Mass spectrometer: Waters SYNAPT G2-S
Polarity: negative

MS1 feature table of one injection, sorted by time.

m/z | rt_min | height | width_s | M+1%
499.7739 | 5.20 | 1.5e2 | 7 | -
186.9362 | 5.20 | 1.4e2 | 6 | -
447.8147 | 5.20 | 1.2e2 | 7 | -
472.8377 | 5.22 | 5.2e2 | 7 | -
324.8663 | 5.22 | 3.4e2 | 11 | -
235.0666 | 5.22 | 1.2e2 | 7 | -
233.9333 | 5.23 | 5.9e2 | 12 | -
152.8955 | 5.23 | 5.5e2 | 22 | -
182.9233 | 5.23 | 5.2e2 | 13 | -
136.9845 | 5.23 | 5.0e2 | 7 | -
196.8945 | 5.23 | 2.9e2 | 10 | -
356.8324 | 5.23 | 1.9e2 | 16 | -
165.9041 | 5.23 | 1.8e2 | 13 | -
263.8773 | 5.23 | 1.8e2 | 7 | -
365.8882 | 5.25 | 6.0e2 | 19 | -
304.9129 | 5.25 | 4.9e2 | 18 | -
534.8111 | 5.25 | 3.1e2 | 24 | -
339.2036 | 5.25 | 2.5e2 | 14 | -
143.9369 | 5.25 | 1.9e2 | 6 | -
333.8982 | 5.25 | 1.5e2 | 10 | -
262.8605 | 5.27 | 5.0e2 | 34 | -
187.9426 | 5.27 | 4.9e2 | 22 | -
408.8259 | 5.27 | 4.2e2 | 5 | -
291.8870 | 5.27 | 3.2e2 | 15 | -
160.8949 | 5.27 | 2.8e2 | 11 | -
143.9399 | 5.27 | 2.7e2 | 9 | -
212.9170 | 5.30 | 4.2e2 | 19 | -
334.8834 | 5.30 | 3.7e2 | 8 | -
184.9513 | 5.30 | 3.0e2 | 23 | -
195.9158 | 5.30 | 2.6e2 | 19 | -
310.8618 | 5.30 | 2.5e2 | 12 | -
187.9939 | 5.30 | 2.2e2 | 7 | -
455.7956 | 5.30 | 1.7e2 | 7 | -
241.9173 | 5.30 | 1.2e2 | 5 | -
188.9342 | 5.32 | 3.9e2 | 33 | -
248.9030 | 5.32 | 2.7e2 | 12 | -
206.9189 | 5.32 | 1.5e2 | 15 | -
305.9047 | 5.32 | 1.5e2 | 10 | -
338.8626 | 5.34 | 5.4e2 | 26 | -
311.8363 | 5.34 | 3.1e2 | 6 | -
482.7897 | 5.34 | 1.9e2 | 22 | -
250.9107 | 5.35 | 4.0e2 | 7 | -
241.8831 | 5.35 | 3.0e2 | 9 | -
161.9267 | 5.35 | 2.3e2 | 16 | -
100.9526 | 5.35 | 2.2e2 | 8 | -
186.9286 | 5.35 | 2.0e2 | 6 | -
278.8558 | 5.35 | 1.8e2 | 25 | -
104.9282 | 5.35 | 1.5e2 | 20 | -
486.7812 | 5.35 | 1.1e2 | 8 | -
262.8590 | 5.37 | 4.2e2 | 20 | -
328.8876 | 5.37 | 2.5e2 | 7 | -
334.2139 | 5.37 | 2.4e2 | 23 | -
171.1028 | 5.37 | 2.2e2 | 14 | -
322.8929 | 5.37 | 1.7e2 | 5 | -
209.9298 | 5.37 | 1.3e2 | 8 | -
117.9287 | 5.39 | 3.6e2 | 21 | -
159.8943 | 5.39 | 2.2e2 | 35 | -
334.8656 | 5.39 | 1.8e2 | 16 | -
346.8928 | 5.40 | 2.7e2 | 12 | -
297.9030 | 5.40 | 2.2e2 | 15 | -
288.9396 | 5.40 | 1.4e2 | 9 | -
228.9601 | 5.43 | 4.0e2 | 12 | -
365.8908 | 5.43 | 3.8e2 | 6 | -
196.9201 | 5.43 | 2.5e2 | 13 | -
154.9754 | 5.43 | 2.4e2 | 13 | -
204.9939 | 5.43 | 2.3e2 | 14 | -
285.9077 | 5.43 | 2.3e2 | 18 | -
156.8965 | 5.43 | 2.2e2 | 15 | -
176.9797 | 5.43 | 1.9e2 | 11 | -
208.9791 | 5.43 | 1.4e2 | 8 | -
333.2106 | 5.45 | 8.0e2 | 9 | -
83.0251 | 5.45 | 3.1e2 | 14 | -
404.8556 | 5.45 | 2.9e2 | 16 | -
295.9074 | 5.45 | 2.7e2 | 18 | -
375.8420 | 5.45 | 2.6e2 | 14 | -
313.1332 | 5.45 | 1.9e2 | 8 | -
324.8690 | 5.45 | 1.8e2 | 7 | -
344.8691 | 5.45 | 1.8e2 | 11 | -
342.8427 | 5.45 | 1.4e2 | 10 | -
466.8229 | 5.47 | 5.5e2 | 7 | -
420.8446 | 5.47 | 4.6e2 | 5 | -
188.9488 | 5.47 | 4.5e2 | 5 | -
453.7946 | 5.47 | 3.9e2 | 10 | -
318.9000 | 5.47 | 2.2e2 | 8 | -
234.9195 | 5.47 | 1.7e2 | 6 | -
158.9780 | 5.48 | 5.6e2 | 13 | -
336.8702 | 5.48 | 4.3e2 | 9 | -
323.9025 | 5.48 | 3.9e2 | 12 | -
498.7916 | 5.48 | 3.6e2 | 10 | -
340.8592 | 5.48 | 3.4e2 | 18 | -
310.8581 | 5.48 | 3.2e2 | 29 | -
476.7845 | 5.48 | 3.0e2 | 12 | -
322.8866 | 5.48 | 2.3e2 | 14 | -
182.9556 | 5.48 | 2.3e2 | 8 | -
205.9361 | 5.48 | 1.9e2 | 11 | -
453.8261 | 5.48 | 1.8e2 | 18 | -
241.9121 | 5.48 | 1.7e2 | 6 | -
290.8905 | 5.50 | 3.3e2 | 27 | -
407.8169 | 5.50 | 2.4e2 | 20 | -
505.8045 | 5.50 | 1.8e2 | 25 | -
305.8599 | 5.52 | 4.2e2 | 10 | -
179.9358 | 5.52 | 1.9e2 | 10 | -
161.8941 | 5.52 | 1.7e2 | 8 | -
183.9139 | 5.54 | 3.1e2 | 10 | -
443.8382 | 5.54 | 2.3e2 | 21 | -
241.8965 | 5.54 | 1.8e2 | 6 | -
179.9822 | 5.54 | 1.5e2 | 11 | -
236.9307 | 5.55 | 4.3e2 | 23 | -
231.9374 | 5.55 | 3.0e2 | 8 | -
324.8627 | 5.55 | 2.0e2 | 8 | -
168.8907 | 5.55 | 1.6e2 | 13 | -
237.9310 | 5.55 | 1.5e2 | 12 | -
196.9427 | 5.55 | 1.2e2 | 17 | -
478.7956 | 5.55 | 1.1e2 | 9 | -
192.9307 | 5.57 | 3.4e2 | 21 | -
264.8770 | 5.57 | 2.6e2 | 18 | -
230.9615 | 5.57 | 2.4e2 | 10 | -
248.9617 | 5.57 | 1.6e2 | 9 | -
304.9157 | 5.59 | 6.8e2 | 52 | -
144.9599 | 5.59 | 4.3e2 | 8 | -
196.9239 | 5.59 | 3.4e2 | 16 | -
437.8187 | 5.59 | 3.3e2 | 31 | -
150.9851 | 5.59 | 2.8e2 | 13 | -
309.8555 | 5.59 | 2.8e2 | 7 | -
350.8619 | 5.59 | 2.6e2 | 18 | -
294.8329 | 5.59 | 2.1e2 | 10 | -
338.8704 | 5.59 | 2.1e2 | 13 | -
234.9143 | 5.59 | 1.7e2 | 8 | -
190.8900 | 5.59 | 1.6e2 | 10 | -
334.8652 | 5.60 | 2.8e2 | 8 | -
211.9093 | 5.60 | 2.6e2 | 36 | -
326.8440 | 5.60 | 1.7e2 | 17 | -
178.9220 | 5.60 | 1.0e2 | 10 | -
198.9378 | 5.62 | 7.2e2 | 4 | -
207.9777 | 5.62 | 3.8e2 | 24 | -
498.7916 | 5.62 | 2.8e2 | 4 | -
157.0121 | 5.62 | 1.9e2 | 8 | -
207.9195 | 5.62 | 1.9e2 | 7 | -
184.9341 | 5.62 | 1.6e2 | 12 | -
242.9455 | 5.64 | 6.9e2 | 7 | -
291.8872 | 5.64 | 3.7e2 | 17 | -
186.1150 | 5.64 | 3.2e2 | 9 | -
164.9287 | 5.64 | 3.0e2 | 40 | -
225.9001 | 5.64 | 2.7e2 | 11 | -
362.8744 | 5.64 | 2.5e2 | 8 | -
342.8371 | 5.64 | 1.9e2 | 31 | -
339.2039 | 5.64 | 1.9e2 | 25 | -
182.8989 | 5.64 | 1.8e2 | 12 | -
484.7985 | 5.64 | 1.7e2 | 14 | -
161.0042 | 5.64 | 1.6e2 | 12 | -
474.8413 | 5.64 | 1.5e2 | 9 | -
152.9794 | 5.66 | 4.5e2 | 12 | -
338.8599 | 5.66 | 4.4e2 | 32 | -
178.9508 | 5.66 | 2.5e2 | 6 | -
150.9824 | 5.66 | 2.5e2 | 15 | -
187.0988 | 5.66 | 2.1e2 | 22 | -
492.7725 | 5.66 | 2.0e2 | 14 | -
385.8384 | 5.66 | 2.0e2 | 7 | -
346.8918 | 5.66 | 1.6e2 | 18 | -
391.8858 | 5.66 | 1.6e2 | 9 | -
123.9008 | 5.66 | 1.5e2 | 12 | -
416.8548 | 5.66 | 1.2e2 | 8 | -
248.9465 | 5.67 | 3.5e2 | 11 | -
322.8924 | 5.67 | 2.8e2 | 10 | -
478.7853 | 5.69 | 1.6e2 | 12 | -
424.8728 | 5.69 | 1.3e2 | 6 | -
228.9617 | 5.71 | 4.3e2 | 36 | -
204.9937 | 5.71 | 3.1e2 | 6 | -
420.8410 | 5.71 | 3.0e2 | 10 | -
154.9751 | 5.71 | 2.8e2 | 5 | -
238.9219 | 5.71 | 1.8e2 | 11 | -
218.9843 | 5.72 | 4.6e2 | 13 | -
264.8756 | 5.72 | 4.3e2 | 19 | -
158.9806 | 5.72 | 3.6e2 | 10 | -
160.9771 | 5.72 | 2.6e2 | 31 | -
534.8074 | 5.72 | 2.2e2 | 8 | -
285.9100 | 5.72 | 2.1e2 | 9 | -
294.8292 | 5.72 | 1.2e2 | 5 | -
158.9021 | 5.72 | 1.1e2 | 10 | -
408.8287 | 5.74 | 5.3e2 | 9 | -
336.8722 | 5.74 | 3.7e2 | 14 | -
289.8870 | 5.74 | 3.7e2 | 13 | -
344.8649 | 5.74 | 3.1e2 | 5 | -
147.9413 | 5.74 | 2.8e2 | 23 | -
321.8921 | 5.74 | 2.4e2 | 19 | -
335.8929 | 5.74 | 1.9e2 | 7 | -
297.9026 | 5.74 | 1.8e2 | 9 | -
476.8183 | 5.74 | 1.5e2 | 7 | -
226.9707 | 5.74 | 1.4e2 | 12 | -
303.8632 | 5.77 | 3.4e2 | 13 | -
159.8944 | 5.77 | 2.3e2 | 8 | -
189.9323 | 5.77 | 1.8e2 | 9 | -
222.9858 | 5.77 | 1.6e2 | 12 | -
233.9499 | 5.79 | 4.3e2 | 8 | -
388.8798 | 5.79 | 4.0e2 | 25 | -
196.8905 | 5.79 | 3.2e2 | 12 | -
118.9930 | 5.79 | 2.0e2 | 12 | -
404.8538 | 5.79 | 2.0e2 | 9 | -
334.2133 | 5.79 | 1.9e2 | 12 | -
341.1111 | 5.79 | 1.8e2 | 6 | -
